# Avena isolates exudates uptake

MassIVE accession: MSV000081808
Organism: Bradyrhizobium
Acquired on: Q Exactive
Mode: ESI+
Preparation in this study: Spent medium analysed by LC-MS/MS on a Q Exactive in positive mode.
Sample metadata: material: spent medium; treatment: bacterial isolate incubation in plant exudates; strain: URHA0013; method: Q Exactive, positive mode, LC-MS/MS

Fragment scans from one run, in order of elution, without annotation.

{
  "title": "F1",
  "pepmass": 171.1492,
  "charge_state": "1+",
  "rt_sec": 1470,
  "ions": {"171.1496": 6685, "89.0718": 10000, "83.0865": 511, "72.0453": 5630, "55.0553": 249}
}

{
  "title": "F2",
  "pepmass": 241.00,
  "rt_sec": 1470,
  "ions": {"238.2490": 2477, "232.0036": 5553, "223.9777": 4351, "213.9924": 10000, "59.0026": 2041}
}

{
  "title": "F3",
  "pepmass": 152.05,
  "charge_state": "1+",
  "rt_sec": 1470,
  "ions": {"152.0477": 10000, "88.1067": 482, "59.0740": 4170, "58.0662": 3320}
}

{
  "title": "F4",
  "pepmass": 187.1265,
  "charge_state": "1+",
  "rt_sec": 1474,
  "ions": {"187.1267": 3208, "163.0186": 323, "109.9698": 224, "88.0224": 10000, "83.0864": 1422}
}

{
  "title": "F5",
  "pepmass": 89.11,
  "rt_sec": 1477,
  "ions": {"72.0818": 10000, "72.0453": 5823, "71.0693": 361, "70.0661": 6541}
}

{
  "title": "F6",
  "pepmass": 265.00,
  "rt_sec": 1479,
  "ions": {"265.0039": 7544, "261.1765": 263, "256.0031": 2563, "241.9882": 10000, "223.9772": 4160, "184.8834": 280}
}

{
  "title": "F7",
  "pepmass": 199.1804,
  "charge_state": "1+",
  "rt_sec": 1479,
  "ions": {"199.1807": 1711, "175.9855": 462, "111.1176": 2064, "100.0765": 2010, "83.0868": 287, "74.0974": 10000, "69.0708": 1765, "61.9856": 195, "55.9195": 189}
}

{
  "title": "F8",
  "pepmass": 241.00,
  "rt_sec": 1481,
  "ions": {"241.0038": 10000, "232.0037": 1005, "223.9784": 773, "213.9934": 3513, "197.9202": 418, "144.8804": 396, "138.8645": 363}
}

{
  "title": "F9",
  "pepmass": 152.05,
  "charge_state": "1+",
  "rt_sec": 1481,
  "ions": {"152.0478": 10000, "142.8387": 238, "127.1225": 219, "88.1072": 267, "59.0740": 3254, "58.0663": 2854}
}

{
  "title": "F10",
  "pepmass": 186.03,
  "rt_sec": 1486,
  "ions": {"182.9791": 713, "181.0293": 4819, "167.8477": 692, "163.0191": 6016, "151.1656": 646, "88.0224": 10000}
}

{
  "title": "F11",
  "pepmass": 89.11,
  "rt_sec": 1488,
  "ions": {"72.0818": 10000, "72.0454": 5896, "71.0693": 392, "70.0661": 7456}
}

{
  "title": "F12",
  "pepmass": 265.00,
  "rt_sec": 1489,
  "ions": {"265.0040": 8110, "256.0035": 2876, "241.9881": 10000, "241.9640": 495, "223.9772": 3196, "50.9854": 220}
}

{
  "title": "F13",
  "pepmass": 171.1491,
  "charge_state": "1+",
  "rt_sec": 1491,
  "ions": {"171.1497": 7954, "97.9587": 211, "89.0718": 10000, "83.0864": 510, "72.0454": 4941}
}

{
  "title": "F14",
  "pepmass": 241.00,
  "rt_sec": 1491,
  "ions": {"232.0034": 7683, "223.9773": 3793, "213.9928": 10000, "179.7879": 2037, "167.7976": 1806, "60.0454": 1799}
}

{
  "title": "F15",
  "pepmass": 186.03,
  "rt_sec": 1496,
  "ions": {"181.0296": 5229, "163.0186": 7866, "88.0224": 10000, "83.0864": 782}
}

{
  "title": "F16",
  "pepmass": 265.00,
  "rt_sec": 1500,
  "ions": {"262.7813": 286, "256.0043": 2949, "241.9883": 10000, "223.9779": 3875, "196.9668": 399, "183.0967": 294, "136.0637": 316, "105.1253": 264, "105.1164": 293, "80.0975": 268, "70.0042": 269, "70.0005": 350}
}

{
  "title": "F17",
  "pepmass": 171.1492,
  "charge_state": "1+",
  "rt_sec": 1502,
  "ions": {"171.1498": 8120, "89.0717": 10000, "83.0865": 1107, "72.0453": 5439}
}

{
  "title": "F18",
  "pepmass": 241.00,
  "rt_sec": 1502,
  "ions": {"241.0039": 10000, "232.0042": 1503, "223.9782": 640, "213.9926": 2681, "131.0338": 385, "94.0903": 365, "86.0869": 352}
}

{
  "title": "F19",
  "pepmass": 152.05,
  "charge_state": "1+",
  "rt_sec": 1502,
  "ions": {"152.0477": 10000, "125.0223": 230, "59.0741": 3464, "58.0663": 3083, "50.0401": 162}
}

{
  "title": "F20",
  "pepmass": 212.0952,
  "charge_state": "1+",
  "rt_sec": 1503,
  "ions": {"212.0954": 10000, "122.8494": 573, "90.9941": 545, "90.0922": 1276, "88.0765": 2041}
}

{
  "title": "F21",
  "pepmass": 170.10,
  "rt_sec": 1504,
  "ions": {"170.0965": 7700, "89.0718": 10000, "83.0864": 786, "72.0453": 4592}
}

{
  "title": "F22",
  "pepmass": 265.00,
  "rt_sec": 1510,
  "ions": {"265.0039": 8184, "256.0040": 2693, "241.9881": 10000, "223.9777": 3186, "146.0285": 269}
}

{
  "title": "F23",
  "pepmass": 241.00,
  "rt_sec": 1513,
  "ions": {"232.0039": 3318, "223.9764": 2316, "213.9931": 10000, "168.0895": 1698, "141.1643": 1463}
}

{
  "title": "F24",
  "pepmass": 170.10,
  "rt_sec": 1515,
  "ions": {"170.0972": 6309, "98.0360": 504, "89.0717": 10000, "83.0866": 671, "72.0455": 4116}
}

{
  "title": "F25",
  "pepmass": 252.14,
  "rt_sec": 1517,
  "ions": {"252.1437": 4675, "242.9873": 748, "241.9872": 1564, "199.8542": 771, "104.1076": 4907, "98.9848": 10000}
}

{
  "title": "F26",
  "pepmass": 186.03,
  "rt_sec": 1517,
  "ions": {"181.0296": 5396, "163.0187": 6748, "153.1465": 557, "151.1602": 587, "88.0224": 10000, "83.0868": 591, "56.9898": 485}
}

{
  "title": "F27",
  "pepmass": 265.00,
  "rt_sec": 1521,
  "ions": {"256.0043": 2825, "241.9881": 10000, "223.9779": 3508, "219.9747": 245, "196.9677": 314, "108.9557": 314, "80.0411": 233}
}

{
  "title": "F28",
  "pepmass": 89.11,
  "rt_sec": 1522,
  "ions": {"72.0817": 10000, "72.0454": 7402, "71.0695": 982, "70.0661": 7565}
}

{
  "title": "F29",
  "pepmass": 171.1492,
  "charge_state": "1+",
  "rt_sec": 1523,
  "ions": {"171.1495": 7920, "128.8633": 213, "89.0718": 10000, "83.0865": 1160, "72.0453": 5278}
}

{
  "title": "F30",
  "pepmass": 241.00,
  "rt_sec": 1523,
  "ions": {"232.0038": 7190, "223.9776": 3743, "213.9930": 10000, "146.1205": 1610}
}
